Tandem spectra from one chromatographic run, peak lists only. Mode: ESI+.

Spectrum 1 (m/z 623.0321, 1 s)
393.960 / 153, 413.967 / 89, 415.964 / 100
455.980 / 136, 475.988 / 168, 477.983 / 304
540.003 / 708, 541.006 / 82, 558.015 / 249
623.032 / 999

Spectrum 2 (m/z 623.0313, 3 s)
393.960 / 152, 413.967 / 102, 415.964 / 110
455.980 / 130, 475.988 / 171, 477.983 / 288
540.003 / 801, 541.004 / 85, 558.014 / 281
623.032 / 999

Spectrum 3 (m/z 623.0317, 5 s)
393.961 / 157, 413.968 / 126, 415.963 / 117
455.979 / 149, 475.988 / 158, 477.983 / 316
540.002 / 798, 541.005 / 90, 558.015 / 261
623.032 / 999

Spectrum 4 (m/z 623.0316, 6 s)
393.960 / 138, 413.967 / 96, 415.964 / 99
455.981 / 127, 475.987 / 147, 477.983 / 255
540.002 / 721, 541.006 / 78, 558.014 / 258
623.032 / 999

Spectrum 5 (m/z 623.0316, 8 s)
393.960 / 166, 413.968 / 104, 415.962 / 131
455.980 / 144, 475.988 / 189, 477.984 / 302
540.003 / 825, 541.006 / 102, 558.014 / 260
623.032 / 999

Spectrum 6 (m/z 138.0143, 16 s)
77.978 / 75, 78.986 / 72, 91.998 / 295
93.005 / 117, 94.015 / 374, 94.958 / 44
95.994 / 74, 110.013 / 203, 125.003 / 125
138.015 / 999

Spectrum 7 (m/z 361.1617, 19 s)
102.006 / 591, 129.060 / 770, 135.998 / 590
148.021 / 547, 152.019 / 539, 159.039 / 516
175.085 / 830, 185.023 / 976, 203.037 / 786
228.025 / 999

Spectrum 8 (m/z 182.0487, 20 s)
91.002 / 999, 92.005 / 94, 94.998 / 523
98.925 / 80, 107.001 / 199, 119.004 / 496
123.000 / 321, 124.003 / 73, 136.035 / 678
137.039 / 116

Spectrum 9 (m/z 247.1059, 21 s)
72.023 / 342, 83.990 / 999, 84.027 / 84
84.995 / 84, 86.043 / 211, 102.005 / 178
118.041 / 168, 129.059 / 78, 138.050 / 101
183.081 / 527

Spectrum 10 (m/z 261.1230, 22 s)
84.027 / 470, 86.043 / 999, 98.925 / 761
116.941 / 473, 123.000 / 314, 130.007 / 393
136.035 / 708, 165.019 / 278, 182.973 / 285
200.988 / 395

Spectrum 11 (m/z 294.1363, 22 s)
86.043 / 92, 128.064 / 115, 143.018 / 107
161.031 / 238, 194.970 / 111, 212.100 / 343
230.113 / 999, 231.116 / 161, 258.112 / 464
276.124 / 262

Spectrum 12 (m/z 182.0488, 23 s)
91.003 / 999, 94.997 / 451, 98.926 / 202
107.003 / 237, 119.004 / 637, 122.999 / 405
123.948 / 204, 134.878 / 188, 136.035 / 778
140.974 / 431

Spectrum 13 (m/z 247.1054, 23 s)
72.022 / 284, 83.990 / 999, 84.026 / 178
86.043 / 317, 102.006 / 145, 118.041 / 193
129.059 / 328, 168.885 / 140, 183.080 / 307
186.896 / 240

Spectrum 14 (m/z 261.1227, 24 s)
84.027 / 278, 86.043 / 320, 98.925 / 999
116.941 / 474, 134.955 / 268, 152.971 / 144
167.946 / 129, 182.975 / 189, 185.961 / 229
200.987 / 309

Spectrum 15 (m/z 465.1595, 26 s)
127.044 / 999, 134.003 / 359, 155.045 / 181
171.043 / 299, 175.057 / 628, 187.077 / 196
189.056 / 290, 217.055 / 542, 227.043 / 168
245.053 / 618

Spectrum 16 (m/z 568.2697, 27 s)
127.044 / 999, 147.038 / 127, 155.045 / 709
171.044 / 184, 244.105 / 971, 268.107 / 204
414.189 / 384, 415.194 / 142, 511.247 / 275
568.272 / 670

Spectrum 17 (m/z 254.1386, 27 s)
98.010 / 88, 98.925 / 53, 116.941 / 45
125.028 / 203, 132.917 / 47, 150.931 / 52
167.083 / 261, 195.082 / 999, 196.086 / 108
254.139 / 88

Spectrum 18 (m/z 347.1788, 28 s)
86.043 / 517, 130.008 / 406, 136.021 / 999
157.025 / 159, 171.043 / 146, 175.039 / 145
183.081 / 187, 200.025 / 212, 216.071 / 257
217.056 / 431

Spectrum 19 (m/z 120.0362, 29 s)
76.982 / 112, 80.978 / 46, 91.002 / 287
94.997 / 87, 101.997 / 71, 103.006 / 999
104.009 / 122, 104.996 / 179, 118.020 / 227
120.037 / 122

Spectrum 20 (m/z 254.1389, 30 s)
98.010 / 83, 98.925 / 82, 125.027 / 215
132.916 / 68, 150.931 / 88, 167.083 / 269
194.097 / 46, 195.083 / 999, 196.086 / 106
254.139 / 100

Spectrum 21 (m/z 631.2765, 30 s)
129.060 / 63, 166.018 / 172, 199.078 / 192
240.110 / 78, 263.084 / 999, 264.088 / 133
351.152 / 51, 369.164 / 70, 374.129 / 54
631.276 / 407

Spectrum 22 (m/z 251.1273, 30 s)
98.011 / 113, 110.024 / 407, 120.037 / 104
125.027 / 213, 132.917 / 103, 148.933 / 89
150.931 / 142, 167.083 / 317, 178.101 / 140
195.082 / 999

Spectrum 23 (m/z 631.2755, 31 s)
166.018 / 184, 199.078 / 169, 209.065 / 67
240.111 / 74, 263.084 / 999, 264.087 / 121
265.083 / 63, 351.153 / 58, 369.165 / 99
631.275 / 411

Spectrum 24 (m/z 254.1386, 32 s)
98.010 / 131, 98.926 / 253, 116.940 / 148
125.027 / 278, 132.917 / 304, 150.931 / 246
167.083 / 252, 195.082 / 999, 196.084 / 126
197.097 / 130

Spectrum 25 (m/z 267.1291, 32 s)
70.006 / 44, 84.027 / 111, 86.043 / 101
110.024 / 70, 120.037 / 104, 129.060 / 269
136.020 / 999, 137.023 / 41, 143.080 / 51
162.984 / 49

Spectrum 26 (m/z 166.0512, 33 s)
78.998 / 48, 91.002 / 85, 93.018 / 53
101.998 / 21, 103.005 / 823, 104.010 / 63
104.997 / 41, 107.002 / 21, 120.036 / 999
121.039 / 115

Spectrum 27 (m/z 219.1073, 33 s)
86.043 / 137, 98.926 / 999, 107.003 / 65
110.024 / 81, 116.940 / 565, 134.955 / 405
142.951 / 51, 152.969 / 107, 158.971 / 61
160.967 / 88

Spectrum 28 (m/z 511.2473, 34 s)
70.007 / 124, 127.044 / 999, 155.045 / 827
187.076 / 478, 244.107 / 118, 268.108 / 217
325.133 / 175, 357.163 / 328, 454.222 / 241
511.249 / 295

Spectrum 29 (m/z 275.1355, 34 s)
70.007 / 198, 98.926 / 199, 119.005 / 255
129.060 / 458, 132.916 / 288, 136.034 / 999
150.931 / 264, 187.076 / 679, 191.941 / 230
195.057 / 208

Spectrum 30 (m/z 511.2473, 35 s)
70.008 / 149, 127.044 / 999, 155.044 / 846
187.077 / 536, 244.104 / 130, 268.110 / 164
325.134 / 158, 357.163 / 343, 454.224 / 228
511.245 / 331

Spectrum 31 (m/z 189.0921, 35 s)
84.027 / 59, 86.043 / 999, 87.045 / 113
132.060 / 200, 143.081 / 29, 144.043 / 30
148.934 / 37, 150.913 / 32, 150.927 / 38
167.937 / 31

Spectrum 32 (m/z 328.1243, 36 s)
84.027 / 708, 86.043 / 317, 110.024 / 999
120.037 / 575, 127.043 / 346, 132.039 / 660
210.944 / 510, 227.089 / 376, 264.101 / 822
292.100 / 525

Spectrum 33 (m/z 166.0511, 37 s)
78.998 / 43, 91.002 / 87, 92.002 / 27
93.019 / 38, 103.005 / 730, 104.009 / 41
104.996 / 57, 109.004 / 29, 120.036 / 999
121.040 / 125

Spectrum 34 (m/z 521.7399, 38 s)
126.998 / 276, 143.078 / 999, 145.057 / 339
171.042 / 394, 171.081 / 187, 242.090 / 414
275.119 / 198, 307.143 / 270, 386.194 / 631
387.195 / 167

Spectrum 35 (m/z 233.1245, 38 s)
74.004 / 105, 86.043 / 138, 98.924 / 138
132.916 / 743, 142.915 / 200, 148.933 / 178
150.931 / 999, 166.946 / 114, 168.946 / 121
192.931 / 130

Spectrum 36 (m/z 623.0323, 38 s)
393.961 / 136, 413.967 / 109, 415.962 / 104
455.980 / 139, 475.988 / 180, 477.983 / 318
540.003 / 789, 541.006 / 100, 558.015 / 290
623.032 / 999

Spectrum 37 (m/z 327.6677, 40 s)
84.027 / 603, 110.025 / 999, 127.044 / 162
129.059 / 159, 155.045 / 189, 210.943 / 313
227.088 / 751, 251.953 / 193, 264.101 / 216
292.100 / 175

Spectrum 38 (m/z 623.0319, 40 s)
393.960 / 141, 413.969 / 122, 415.963 / 110
455.979 / 144, 475.986 / 155, 477.983 / 289
540.003 / 770, 541.006 / 92, 558.015 / 285
623.032 / 999

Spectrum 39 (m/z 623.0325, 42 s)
393.959 / 165, 413.967 / 109, 415.961 / 99
455.980 / 150, 475.988 / 162, 477.984 / 304
540.002 / 748, 541.007 / 94, 558.015 / 268
623.032 / 999

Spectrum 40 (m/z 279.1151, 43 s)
91.002 / 165, 98.926 / 378, 116.025 / 285
116.940 / 231, 119.004 / 192, 134.956 / 122
136.035 / 999, 152.969 / 80, 176.974 / 89
194.987 / 61

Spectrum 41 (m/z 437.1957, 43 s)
70.007 / 192, 129.061 / 32, 136.035 / 724
137.038 / 71, 175.087 / 29, 203.073 / 999
204.076 / 117, 207.084 / 155, 208.085 / 59
235.081 / 35

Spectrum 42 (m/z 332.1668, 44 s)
86.044 / 563, 102.005 / 242, 104.986 / 216
149.021 / 999, 159.055 / 326, 192.929 / 273
194.969 / 202, 201.059 / 369, 210.944 / 394
215.112 / 231

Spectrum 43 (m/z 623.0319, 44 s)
393.960 / 123, 413.967 / 116, 415.965 / 124
455.979 / 154, 475.988 / 176, 477.984 / 308
540.004 / 752, 541.006 / 93, 558.014 / 249
623.032 / 999

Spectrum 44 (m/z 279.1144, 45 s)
86.043 / 80, 91.000 / 87, 98.926 / 999
116.026 / 130, 116.941 / 462, 134.956 / 253
136.034 / 639, 152.967 / 157, 176.974 / 117
194.989 / 87

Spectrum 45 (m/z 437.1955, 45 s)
70.005 / 182, 86.042 / 88, 110.025 / 99
129.060 / 96, 136.035 / 677, 147.036 / 85
148.023 / 75, 203.072 / 999, 207.082 / 172
252.947 / 136

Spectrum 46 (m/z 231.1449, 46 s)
69.011 / 142, 70.007 / 520, 86.043 / 999
87.046 / 69, 98.927 / 64, 132.916 / 191
142.913 / 39, 148.935 / 81, 150.931 / 188
166.948 / 57

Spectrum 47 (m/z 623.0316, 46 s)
393.961 / 150, 413.967 / 90, 415.963 / 109
455.980 / 143, 475.988 / 168, 477.983 / 280
540.003 / 700, 541.005 / 89, 558.014 / 259
623.032 / 999

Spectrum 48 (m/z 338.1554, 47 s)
83.990 / 391, 102.006 / 448, 112.040 / 240
130.007 / 528, 148.022 / 344, 157.071 / 180
241.058 / 278, 241.104 / 480, 258.136 / 581
286.132 / 999

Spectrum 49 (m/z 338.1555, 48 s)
83.990 / 394, 102.006 / 431, 112.041 / 167
130.007 / 295, 148.022 / 374, 197.944 / 246
199.078 / 170, 241.105 / 412, 258.134 / 582
286.132 / 999

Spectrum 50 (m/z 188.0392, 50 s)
91.002 / 197, 115.008 / 419, 116.014 / 101
117.012 / 167, 118.020 / 999, 119.023 / 118
142.025 / 227, 143.033 / 803, 144.040 / 317
146.021 / 347

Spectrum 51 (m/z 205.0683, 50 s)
115.008 / 200, 118.020 / 999, 130.023 / 203
132.039 / 307, 142.026 / 251, 143.033 / 507
144.041 / 420, 146.021 / 907, 159.055 / 164
170.026 / 188

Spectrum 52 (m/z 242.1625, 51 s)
84.028 / 181, 98.926 / 999, 116.941 / 723
134.955 / 284, 141.063 / 427, 152.107 / 197
152.971 / 148, 182.976 / 177, 185.961 / 284
225.132 / 241

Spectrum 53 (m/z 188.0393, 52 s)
91.002 / 253, 115.008 / 449, 116.015 / 120
117.013 / 222, 118.020 / 999, 119.023 / 89
142.026 / 306, 143.033 / 827, 144.040 / 327
146.020 / 320

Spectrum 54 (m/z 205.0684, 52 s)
115.009 / 214, 118.020 / 999, 130.023 / 211
132.039 / 339, 142.025 / 245, 143.033 / 578
144.041 / 468, 146.021 / 902, 159.055 / 179
170.026 / 181

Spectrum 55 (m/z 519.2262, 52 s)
86.043 / 182, 102.006 / 195, 148.023 / 187
188.039 / 189, 197.098 / 340, 215.112 / 999
225.098 / 128, 241.057 / 350, 243.111 / 235
259.070 / 540

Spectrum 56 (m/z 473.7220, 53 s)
86.042 / 158, 129.059 / 379, 143.079 / 999
171.041 / 180, 171.080 / 241, 177.053 / 310
299.151 / 243, 337.146 / 177, 388.666 / 652
414.189 / 185

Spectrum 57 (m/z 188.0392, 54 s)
91.002 / 132, 115.009 / 411, 117.015 / 210
118.021 / 787, 142.025 / 240, 143.033 / 999
144.040 / 243, 146.020 / 260, 163.993 / 105
170.025 / 121

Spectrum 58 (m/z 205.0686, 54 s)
115.008 / 200, 118.020 / 999, 130.023 / 210
132.040 / 246, 142.025 / 225, 143.033 / 532
144.041 / 436, 146.021 / 900, 159.054 / 130
170.027 / 175

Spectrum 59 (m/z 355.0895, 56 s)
116.988 / 40, 135.003 / 165, 144.989 / 116
163.003 / 999, 164.007 / 104

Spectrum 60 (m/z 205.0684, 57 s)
115.010 / 276, 118.020 / 766, 130.023 / 268
132.038 / 350, 142.026 / 195, 143.033 / 657
144.040 / 510, 146.021 / 999, 170.025 / 302
188.039 / 216

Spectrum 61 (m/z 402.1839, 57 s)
70.007 / 446, 84.026 / 650, 102.006 / 290
129.059 / 458, 130.008 / 527, 148.022 / 999
235.067 / 585, 240.111 / 287, 245.054 / 304
373.159 / 635

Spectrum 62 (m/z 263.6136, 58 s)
83.991 / 254, 86.043 / 129, 102.919 / 57
110.024 / 999, 116.939 / 52, 143.078 / 64
166.025 / 63, 227.088 / 305, 234.098 / 70
251.128 / 51

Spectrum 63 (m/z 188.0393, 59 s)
91.002 / 154, 115.008 / 298, 117.011 / 161
118.020 / 999, 120.966 / 156, 142.024 / 171
143.033 / 602, 144.041 / 250, 146.021 / 312
162.984 / 149

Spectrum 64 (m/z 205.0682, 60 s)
115.008 / 199, 117.013 / 186, 118.020 / 954
130.022 / 225, 132.039 / 426, 142.025 / 238
143.033 / 526, 144.040 / 441, 146.021 / 999
170.026 / 223

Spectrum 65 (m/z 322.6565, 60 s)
86.007 / 376, 86.042 / 428, 143.042 / 261
143.078 / 999, 158.056 / 229, 159.040 / 153
171.042 / 302, 175.087 / 442, 187.041 / 115
304.143 / 134

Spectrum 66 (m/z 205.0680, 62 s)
115.009 / 163, 118.020 / 999, 130.023 / 176
132.039 / 396, 142.025 / 207, 143.033 / 410
144.041 / 611, 146.021 / 876, 159.055 / 226
170.027 / 191

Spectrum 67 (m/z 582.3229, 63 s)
84.027 / 71, 129.060 / 999, 130.064 / 80
215.112 / 469, 240.110 / 225, 343.221 / 113
351.155 / 89, 368.183 / 73, 465.237 / 87
582.324 / 507

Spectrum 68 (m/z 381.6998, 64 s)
84.027 / 129, 119.005 / 100, 129.059 / 262
136.035 / 999, 137.037 / 109, 147.006 / 101
181.065 / 168, 215.112 / 289, 239.127 / 115
240.111 / 206

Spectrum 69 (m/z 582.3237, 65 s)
84.027 / 105, 129.060 / 999, 130.063 / 65
215.111 / 428, 240.109 / 189, 343.220 / 68
351.153 / 87, 368.180 / 57, 465.237 / 72
582.324 / 568

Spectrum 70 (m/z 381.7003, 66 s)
110.025 / 73, 119.005 / 108, 129.061 / 334
136.034 / 999, 137.038 / 108, 181.062 / 74
215.113 / 267, 239.125 / 75, 240.112 / 269
275.077 / 70

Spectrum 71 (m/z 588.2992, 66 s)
187.076 / 526, 188.081 / 99, 202.053 / 559
257.103 / 102, 259.083 / 136, 268.072 / 166
285.100 / 999, 286.099 / 97, 303.112 / 499
384.177 / 196

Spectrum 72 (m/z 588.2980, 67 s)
187.076 / 803, 202.053 / 778, 259.084 / 131
268.073 / 185, 285.100 / 999, 286.101 / 218
303.112 / 654, 304.116 / 147, 384.180 / 216
402.188 / 103

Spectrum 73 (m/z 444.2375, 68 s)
70.006 / 122, 86.043 / 85, 130.009 / 84
147.038 / 550, 173.094 / 210, 213.059 / 73
227.078 / 117, 230.089 / 290, 244.106 / 999
245.109 / 119

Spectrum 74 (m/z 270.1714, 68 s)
98.010 / 164, 132.918 / 100, 141.064 / 126
148.933 / 164, 166.086 / 119, 183.117 / 773
192.931 / 103, 195.059 / 123, 211.116 / 999
212.118 / 229

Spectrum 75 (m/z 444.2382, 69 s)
70.007 / 116, 86.043 / 87, 130.008 / 102
147.037 / 586, 173.095 / 267, 213.061 / 64
227.077 / 107, 230.088 / 255, 244.106 / 999
245.108 / 145

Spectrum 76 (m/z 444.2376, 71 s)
70.006 / 152, 86.043 / 70, 130.008 / 146
133.018 / 54, 147.038 / 644, 173.094 / 287
227.077 / 89, 230.087 / 331, 244.105 / 999
245.110 / 84

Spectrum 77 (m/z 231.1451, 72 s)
72.023 / 999, 84.027 / 180, 86.044 / 287
116.025 / 152, 130.920 / 96, 132.917 / 430
142.914 / 206, 148.934 / 114, 150.932 / 604
166.946 / 103

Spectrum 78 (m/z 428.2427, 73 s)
70.006 / 71, 86.043 / 67, 130.007 / 179
147.037 / 478, 148.041 / 32, 157.097 / 199
185.095 / 39, 227.076 / 89, 244.105 / 999
245.109 / 104

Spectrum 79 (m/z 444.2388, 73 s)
70.007 / 218, 86.042 / 116, 130.006 / 138
147.038 / 556, 173.095 / 290, 174.096 / 79
227.077 / 112, 230.088 / 311, 244.106 / 999
245.109 / 152

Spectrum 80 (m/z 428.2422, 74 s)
70.006 / 102, 86.044 / 62, 130.008 / 141
147.038 / 471, 148.041 / 29, 157.097 / 170
227.076 / 103, 228.082 / 22, 244.106 / 999
245.106 / 107

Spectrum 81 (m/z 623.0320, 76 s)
393.961 / 160, 413.967 / 106, 415.965 / 104
455.980 / 128, 475.988 / 150, 477.983 / 324
540.003 / 798, 541.005 / 93, 558.013 / 265
623.033 / 999

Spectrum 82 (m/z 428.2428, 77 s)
70.007 / 84, 86.042 / 144, 130.007 / 194
147.038 / 733, 148.040 / 65, 149.018 / 54
157.096 / 123, 227.075 / 118, 244.105 / 999
245.109 / 252

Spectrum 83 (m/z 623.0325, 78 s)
393.960 / 125, 413.968 / 95, 415.963 / 102
455.981 / 129, 475.988 / 169, 477.984 / 299
540.003 / 739, 541.005 / 93, 558.015 / 233
623.032 / 999

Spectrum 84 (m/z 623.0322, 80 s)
393.960 / 168, 413.968 / 90, 415.963 / 98
455.980 / 119, 475.988 / 171, 477.983 / 295
540.003 / 727, 541.004 / 78, 558.014 / 271
623.032 / 999

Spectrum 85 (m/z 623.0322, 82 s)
331.938 / 88, 393.961 / 153, 413.968 / 111
415.964 / 113, 455.980 / 143, 475.988 / 152
477.983 / 313, 540.003 / 765, 558.014 / 300
623.032 / 999

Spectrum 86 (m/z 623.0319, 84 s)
393.960 / 158, 413.967 / 109, 415.964 / 122
455.979 / 146, 475.988 / 160, 477.982 / 301
540.002 / 821, 541.004 / 108, 558.015 / 314
623.032 / 999

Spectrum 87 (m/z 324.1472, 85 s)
70.006 / 146, 112.040 / 79, 155.048 / 73
178.057 / 127, 200.122 / 115, 213.062 / 105
255.087 / 95, 269.140 / 76, 272.115 / 999
273.118 / 132

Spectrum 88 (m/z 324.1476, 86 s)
70.007 / 226, 178.057 / 134, 183.116 / 122
200.121 / 155, 210.061 / 115, 213.060 / 112
229.128 / 67, 271.130 / 84, 272.115 / 999
273.118 / 113

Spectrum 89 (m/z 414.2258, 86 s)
70.007 / 221, 86.042 / 93, 130.007 / 173
143.079 / 195, 147.038 / 488, 148.042 / 82
171.079 / 60, 227.077 / 92, 244.106 / 999
245.109 / 132

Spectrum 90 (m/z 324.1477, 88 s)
70.007 / 96, 112.041 / 76, 178.057 / 125
200.121 / 85, 213.060 / 140, 244.118 / 52
255.089 / 72, 271.131 / 58, 272.114 / 999
273.116 / 126

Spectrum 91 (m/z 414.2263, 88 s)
70.006 / 179, 83.989 / 35, 86.042 / 104
130.008 / 168, 143.078 / 219, 144.078 / 26
147.038 / 662, 227.079 / 75, 244.106 / 999
245.110 / 133

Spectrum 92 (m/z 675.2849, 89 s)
70.007 / 94, 157.059 / 61, 185.060 / 211
217.056 / 115, 227.040 / 109, 235.070 / 177
245.054 / 304, 314.116 / 75, 332.130 / 999
333.134 / 149

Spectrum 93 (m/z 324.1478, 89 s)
70.007 / 149, 112.039 / 94, 200.122 / 140
210.058 / 82, 213.060 / 118, 255.085 / 83
269.143 / 100, 271.130 / 94, 272.114 / 999
273.119 / 133

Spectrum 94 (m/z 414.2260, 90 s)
70.008 / 113, 86.042 / 97, 130.008 / 208
143.078 / 263, 147.038 / 712, 148.041 / 38
163.006 / 39, 227.076 / 156, 244.107 / 999
245.109 / 160

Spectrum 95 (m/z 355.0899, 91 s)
98.923 / 23, 116.988 / 47, 129.061 / 25
135.003 / 235, 136.009 / 42, 144.989 / 136
163.004 / 999, 164.007 / 68, 165.021 / 50
292.968 / 25

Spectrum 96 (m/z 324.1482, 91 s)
70.007 / 211, 178.058 / 71, 183.115 / 69
200.121 / 119, 210.060 / 77, 213.060 / 63
244.115 / 78, 271.131 / 73, 272.114 / 999
273.117 / 158

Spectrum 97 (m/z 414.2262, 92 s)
70.007 / 140, 86.044 / 77, 130.008 / 107
143.078 / 242, 147.037 / 609, 163.004 / 100
227.080 / 112, 244.105 / 999, 292.972 / 83
337.089 / 78

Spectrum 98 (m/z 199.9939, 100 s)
71.895 / 30, 98.926 / 999, 116.940 / 572
117.943 / 20, 132.916 / 38, 134.956 / 338
150.926 / 28, 152.969 / 149, 158.935 / 24
176.948 / 43

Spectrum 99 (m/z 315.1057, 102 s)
98.926 / 156, 104.986 / 430, 105.990 / 60
116.940 / 75, 134.955 / 81, 149.021 / 999
150.024 / 115, 194.967 / 107, 212.981 / 57
292.966 / 58

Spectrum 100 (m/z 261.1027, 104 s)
98.925 / 999, 107.000 / 62, 116.940 / 585
134.955 / 271, 152.969 / 130, 155.044 / 36
158.964 / 51, 176.974 / 76, 194.988 / 65
200.950 / 52

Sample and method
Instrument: impact HD
This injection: treatment: coffee extract; setting: anaerobic; medium: diluted BHI; run type: medium control; time: 48 h; extract: 50% methanol-water
Study: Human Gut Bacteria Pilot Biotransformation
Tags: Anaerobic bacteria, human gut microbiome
